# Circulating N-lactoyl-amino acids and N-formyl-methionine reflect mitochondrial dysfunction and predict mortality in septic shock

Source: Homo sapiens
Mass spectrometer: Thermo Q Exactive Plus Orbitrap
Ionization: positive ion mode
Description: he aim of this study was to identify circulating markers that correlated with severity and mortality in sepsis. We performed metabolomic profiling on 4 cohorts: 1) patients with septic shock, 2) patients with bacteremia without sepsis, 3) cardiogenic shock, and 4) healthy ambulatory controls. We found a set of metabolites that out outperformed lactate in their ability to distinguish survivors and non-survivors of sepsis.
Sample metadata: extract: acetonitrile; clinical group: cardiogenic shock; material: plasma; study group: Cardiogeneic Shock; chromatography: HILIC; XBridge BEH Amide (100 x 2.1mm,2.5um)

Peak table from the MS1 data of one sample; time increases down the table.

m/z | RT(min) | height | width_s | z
70.065 | 6.55 | 1.5e5 | 6 | -
456.998 | 6.55 | 1.5e5 | 6 | -
158.913 | 6.55 | 1.4e5 | 5 | -
166.916 | 6.55 | 1.4e5 | 7 | -
157.061 | 6.55 | 1.4e5 | 15 | -
413.035 | 6.55 | 1.4e5 | 5 | -
171.076 | 6.55 | 1.3e5 | 9 | -
132.077 | 6.55 | 1.2e5 | 17 | -
309.129 | 6.55 | 1.2e5 | 5 | -
363.224 | 6.55 | 1.2e5 | 7 | -
231.098 | 6.55 | 1.2e5 | 5 | -
256.300 | 6.55 | 1.1e5 | 21 | 1
448.783 | 6.55 | 1.1e5 | 6 | -
546.750 | 6.55 | 1.1e5 | 5 | -
311.124 | 6.55 | 1.0e5 | 9 | -
285.120 | 6.55 | 9.6e4 | 5 | -
238.092 | 6.55 | 9.0e4 | 6 | -
375.187 | 6.55 | 9.0e4 | 6 | -
300.844 | 6.55 | 8.5e4 | 5 | -
192.050 | 6.55 | 8.2e4 | 6 | -
230.116 | 6.55 | 7.9e4 | 6 | -
123.055 | 6.55 | 7.9e4 | 10 | -
90.091 | 6.55 | 6.8e4 | 17 | -
100.076 | 6.55 | 6.8e4 | 18 | -
136.062 | 6.55 | 6.7e4 | 13 | -
286.866 | 6.55 | 6.6e4 | 5 | -
146.081 | 6.55 | 6.2e4 | 9 | -
76.039 | 6.55 | 6.1e4 | 10 | -
478.980 | 6.55 | 6.0e4 | 7 | -
568.732 | 6.55 | 5.8e4 | 5 | -
89.035 | 6.55 | 5.8e4 | 9 | -
243.134 | 6.55 | 5.8e4 | 7 | -
78.046 | 6.55 | 5.4e4 | 7 | -
590.714 | 6.55 | 5.4e4 | 5 | -
126.066 | 6.55 | 5.1e4 | 17 | -
314.147 | 6.55 | 5.1e4 | 17 | -
194.102 | 6.55 | 5.1e4 | 11 | -
117.066 | 6.55 | 4.9e4 | 16 | -
348.070 | 6.55 | 4.8e4 | 12 | -
149.056 | 6.55 | 4.6e4 | 9 | -
161.038 | 6.55 | 4.2e4 | 12 | -
142.061 | 6.55 | 4.0e4 | 9 | -
155.070 | 6.55 | 3.9e4 | 11 | -
598.929 | 6.55 | 3.7e4 | 5 | -
137.071 | 6.55 | 3.5e4 | 9 | -
290.269 | 6.55 | 3.5e4 | 12 | -
154.061 | 6.55 | 3.5e4 | 9 | -
143.118 | 6.57 | 7.5e5 | 9 | 1
204.913 | 6.57 | 4.9e5 | 9 | -
114.091 | 6.57 | 4.4e5 | 25 | 1
88.076 | 6.57 | 4.0e5 | 19 | -
75.055 | 6.57 | 3.3e5 | 17 | -
246.924 | 6.57 | 3.2e5 | 9 | -
317.056 | 6.57 | 3.1e5 | 22 | 1
144.982 | 6.57 | 2.2e5 | 12 | -
125.071 | 6.57 | 1.8e5 | 21 | -
262.176 | 6.57 | 1.7e5 | 6 | -
346.844 | 6.57 | 1.3e5 | 6 | -
388.855 | 6.57 | 1.1e5 | 6 | -
135.096 | 6.57 | 9.2e4 | 18 | -
99.067 | 6.57 | 7.2e4 | 16 | -
261.108 | 6.57 | 7.0e4 | 7 | -
134.118 | 6.57 | 6.9e4 | 18 | -
115.050 | 6.57 | 6.5e4 | 18 | -
412.816 | 6.57 | 6.3e4 | 6 | -
244.129 | 6.57 | 5.7e4 | 7 | -
322.826 | 6.57 | 5.2e4 | 6 | -
112.051 | 6.57 | 4.9e4 | 15 | -
100.039 | 6.57 | 4.7e4 | 18 | -
500.962 | 6.57 | 4.6e4 | 7 | -
152.071 | 6.57 | 4.3e4 | 12 | -
428.847 | 6.57 | 4.1e4 | 6 | -
532.765 | 6.57 | 4.0e4 | 5 | -
522.944 | 6.57 | 3.9e4 | 7 | -
178.059 | 6.59 | 8.1e5 | 5 | -
122.081 | 6.59 | 7.0e5 | 15 | 1
234.918 | 6.59 | 4.2e5 | 5 | -
270.885 | 6.59 | 2.1e5 | 9 | -
286.916 | 6.59 | 1.8e5 | 7 | -
310.877 | 6.59 | 1.4e5 | 7 | -
352.888 | 6.59 | 9.9e4 | 7 | -
376.849 | 6.59 | 9.0e4 | 4 | -
328.927 | 6.59 | 7.9e4 | 7 | -
89.071 | 6.59 | 5.8e4 | 17 | -
119.086 | 6.59 | 5.4e4 | 19 | -
133.097 | 6.59 | 4.8e4 | 13 | -
368.919 | 6.59 | 4.7e4 | 7 | -
220.887 | 6.59 | 4.6e4 | 6 | -
392.880 | 6.59 | 3.5e4 | 7 | -
129.066 | 6.64 | 6.9e5 | 21 | -
286.140 | 6.64 | 3.4e5 | 4 | -
131.082 | 6.66 | 1.2e6 | 14 | -
143.082 | 6.66 | 7.8e5 | 7 | -
101.071 | 6.66 | 3.2e5 | 47 | -
124.037 | 6.66 | 2.4e5 | 16 | -
85.040 | 6.66 | 2.2e5 | 475 | -
127.050 | 6.66 | 1.6e5 | 20 | -
203.103 | 6.66 | 1.5e5 | 16 | -
86.060 | 6.67 | 9.6e5 | 6 | -
75.947 | 6.67 | 5.2e5 | 9 | -
